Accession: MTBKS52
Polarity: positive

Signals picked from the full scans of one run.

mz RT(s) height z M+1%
502.324 691 1.7e1 - -
1026.580 692 8.1e1 - -
1027.598 692 3.8e1 - -
540.747 692 3.2e1 - -
993.510 692 2.3e1 - -
566.335 692 1.6e1 - -
489.255 693 8.6e1 1 38
287.628 693 4.7e1 - -
541.752 693 3.0e1 - -
528.252 693 2.7e1 - -
1048.535 693 2.4e1 - -
182.974 693 2.0e1 - -
542.313 693 7.5e1 - -
1057.595 693 3.9e1 - -
1078.503 693 2.5e1 - -
278.623 693 2.0e1 - -
548.283 694 3.2e1 2 66
522.536 694 1.7e1 - -
545.777 694 6.1e1 - -
471.232 694 5.6e1 - -
546.781 694 4.9e1 - -
1043.535 694 1.7e1 - -
539.275 695 7.6e1 - -
569.224 695 5.9e1 - -
288.130 695 1.6e1 - -
553.271 695 5.0e1 - -
405.264 695 3.5e1 - -
1074.473 695 2.8e1 - -
574.239 695 2.2e1 - -
569.234 696 7.2e1 - -
545.274 696 4.3e1 - -
619.250 696 3.7e1 - -
407.176 696 2.7e1 - -
803.429 696 1.8e1 - -
576.245 696 1.7e1 - -
596.308 696 4.1e1 - -
632.186 696 3.6e1 - -
423.270 696 3.6e1 - -
637.193 696 3.5e1 - -
1086.548 696 1.9e1 - -
